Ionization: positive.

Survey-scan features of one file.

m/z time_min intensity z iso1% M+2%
607.586 15.37 3.4e1 - - -
558.494 15.37 3.4e1 - - -
313.905 15.37 1.7e1 - - -
765.476 15.37 1.7e1 - - -
520.482 15.37 5.6e1 - - -
484.490 15.37 4.7e1 - - -
680.695 15.37 2.5e1 - - -
730.699 15.37 2.1e1 - - -
629.585 15.37 1.9e1 - - -
154.971 15.37 1.2e1 - - -
669.608 15.37 9.1e0 - - -
632.603 15.38 5.7e1 - - -
551.524 15.38 3.9e1 - - -
581.570 15.38 3.5e1 - - -
507.458 15.38 1.7e1 - - -
648.638 15.39 5.5e1 - - -
603.549 15.39 3.8e1 - - -
456.449 15.39 2.0e1 - - -
679.691 15.39 1.7e1 - - -
124.962 15.39 1.5e1 - - -
720.710 15.39 1.2e1 - - -
553.539 15.40 4.9e1 - - -
572.501 15.40 4.5e1 - - -
674.654 15.40 3.6e1 - - -
688.672 15.40 3.2e1 - - -
635.633 15.40 2.9e1 - - -
598.639 15.40 2.0e1 - - -
719.711 15.40 1.1e1 - - -
592.578 15.41 6.8e1 - - -
588.545 15.41 5.9e1 - - -
494.467 15.41 4.8e1 - - -
660.640 15.41 4.6e1 - - -
427.289 15.41 4.1e1 - - -
591.557 15.41 3.6e1 - - -
513.513 15.41 2.6e1 - - -
485.489 15.41 2.3e1 - - -
560.513 15.42 6.7e1 - - -
223.986 15.42 5.2e1 - - -
512.517 15.42 5.2e1 - - -
601.547 15.42 3.2e1 - - -
504.444 15.42 1.8e1 - - -
644.613 15.42 5.3e1 - - -
602.553 15.42 4.7e1 - - -
470.461 15.42 3.2e1 - - -
704.697 15.42 2.2e1 - - -
616.576 15.43 5.3e1 - - -
565.541 15.43 4.5e1 - - -
101.010 15.43 2.8e1 - - -
519.458 15.43 2.3e1 - - -
493.465 15.43 1.4e1 - - -
512.507 15.44 5.7e1 - - -
539.525 15.44 4.5e1 - - -
593.577 15.44 4.1e1 - - -
158.967 15.44 2.6e1 - - -
744.704 15.44 1.5e1 - - -
508.486 15.45 6.3e1 - - -
624.628 15.45 5.6e1 - - -
644.599 15.45 4.8e1 - - -
523.496 15.45 4.4e1 - - -
563.520 15.45 4.1e1 - - -
586.529 15.45 4.0e1 - - -
581.578 15.45 3.9e1 - - -
587.530 15.45 2.8e1 - - -
507.468 15.45 2.7e1 - - -
684.631 15.45 2.6e1 - - -
103.956 15.45 2.5e1 - - -
714.684 15.45 2.1e1 - - -
713.652 15.45 1.3e1 - - -
571.468 15.45 1.3e1 - - -
186.978 15.46 6.1e1 - - -
630.581 15.46 5.9e1 1 53 -
595.595 15.46 4.1e1 - - -
686.641 15.46 3.6e1 - - -
637.631 15.46 3.3e1 - - -
146.977 15.46 3.1e1 - - -
504.455 15.46 2.9e1 - - -
481.442 15.46 2.0e1 - - -
383.274 15.47 4.8e1 1 23 -
482.465 15.47 4.2e1 - - -
666.672 15.47 3.8e1 - - -
615.564 15.47 3.6e1 - - -
525.509 15.47 3.5e1 - - -
468.454 15.47 3.0e1 - - -
533.475 15.47 2.3e1 - - -
499.505 15.47 2.3e1 - - -
742.699 15.47 1.2e1 - - -
764.707 15.47 1.1e1 - - -
620.597 15.48 6.4e1 - - -
546.497 15.48 5.8e1 1 54 -
565.555 15.48 4.6e1 - - -
621.603 15.48 4.3e1 - - -
579.564 15.48 4.2e1 - - -
597.602 15.48 3.6e1 - - -
101.007 15.48 3.0e1 - - -
117.961 15.48 1.7e1 - - -
165.989 15.48 3.2e1 - - -
549.507 15.49 4.1e1 - - -
490.440 15.49 1.8e1 - - -
493.458 15.49 1.7e1 - - -
483.456 15.49 1.5e1 - - -
156.987 15.49 1.4e1 - - -
582.590 15.50 6.8e1 - - -
526.528 15.50 6.7e1 - - -
567.560 15.50 4.2e1 - - -
521.486 15.50 3.6e1 - - -
688.673 15.50 3.4e1 - - -
480.454 15.50 3.3e1 - - -
687.641 15.50 2.3e1 - - -
284.910 15.50 1.7e1 - - -
137.967 15.50 1.5e1 - - -
105.955 15.50 1.1e1 - - -
632.601 15.51 6.8e1 1 48 -
539.538 15.51 4.4e1 - - -
557.575 15.51 2.3e1 - - -
453.781 15.51 2.1e1 - - -
464.414 15.51 1.7e1 - - -
101.959 15.51 1.5e1 - - -
442.431 15.51 1.3e1 - - -
616.563 15.52 5.2e1 - - -
663.649 15.52 3.2e1 - - -
689.670 15.52 3.0e1 - - -
692.696 15.52 3.0e1 - - -
561.518 15.52 3.0e1 - - -
514.529 15.52 2.6e1 - - -
454.426 15.52 1.7e1 - - -
664.670 15.53 4.5e1 - - -
605.566 15.53 4.1e1 - - -
162.901 15.53 1.0e1 - - -
113.514 15.53 1.0e1 - - -
249.915 15.53 8.1e0 - - -
581.592 15.53 3.9e1 - - -
666.659 15.53 3.5e1 - - -
680.687 15.53 2.5e1 - - -
497.485 15.53 2.4e1 - - -
703.680 15.53 1.3e1 - - -
512.512 15.54 6.2e1 - - -
145.954 15.54 5.7e1 - - -
600.537 15.54 4.5e1 - - -
563.533 15.54 4.5e1 - - -
708.704 15.54 2.7e1 - - -
427.294 15.54 2.5e1 - - -
575.393 15.54 1.1e1 - - -
102.502 15.54 8.1e0 - - -
565.544 15.55 5.5e1 - - -
665.653 15.55 2.8e1 - - -
653.675 15.55 2.3e1 - - -
245.875 15.55 2.3e1 - - -
456.440 15.55 1.6e1 - - -
658.611 15.56 5.1e1 - - -
644.601 15.56 4.9e1 - - -
637.642 15.56 3.4e1 - - -
647.613 15.56 2.6e1 - - -
110.019 15.56 1.4e1 - - -
357.254 15.56 9.1e0 - - -
586.528 15.57 4.5e1 - - -
577.549 15.57 4.2e1 - - -
484.475 15.57 4.1e1 - - -
572.505 15.57 3.8e1 - - -
146.982 15.57 3.7e1 - - -
470.463 15.57 2.9e1 - - -
673.652 15.57 2.4e1 - - -
458.461 15.57 1.3e1 - - -
551.533 15.58 5.4e1 - - -
527.525 15.58 3.3e1 - - -
226.949 15.58 3.0e1 - - -
730.706 15.58 1.9e1 - - -
113.963 15.58 1.1e1 - - -
582.586 15.59 5.6e1 - - -
495.459 15.59 2.4e1 - - -
129.987 15.59 1.4e1 - - -
648.635 15.59 6.6e1 - - -
498.496 15.59 5.8e1 - - -
591.563 15.59 4.9e1 - - -
492.448 15.59 3.9e1 - - -
585.505 15.59 2.3e1 - - -
722.681 15.59 2.0e1 - - -
596.596 15.60 6.7e1 - - -
537.520 15.60 4.6e1 - - -
635.626 15.60 4.0e1 - - -
570.486 15.60 2.3e1 - - -
584.608 15.60 2.2e1 - - -
100.958 15.60 2.1e1 - - -
453.786 15.60 1.5e1 - - -
125.972 15.60 1.4e1 - - -
662.651 15.61 5.6e1 - - -
579.553 15.61 4.9e1 - - -
603.556 15.61 4.0e1 - - -
585.600 15.61 1.3e1 - - -
624.641 15.62 6.5e1 - - -
508.481 15.62 6.5e1 1 53 -
704.691 15.62 3.6e1 - - -
454.434 15.62 2.0e1 - - -
472.488 15.62 1.6e1 - - -
339.243 15.62 1.5e1 - - -
707.732 15.62 1.5e1 - - -
452.417 15.62 1.3e1 - - -
467.440 15.62 1.1e1 - - -
480.445 15.63 3.4e1 - - -
706.714 15.63 2.5e1 - - -
697.625 15.63 1.4e1 - - -
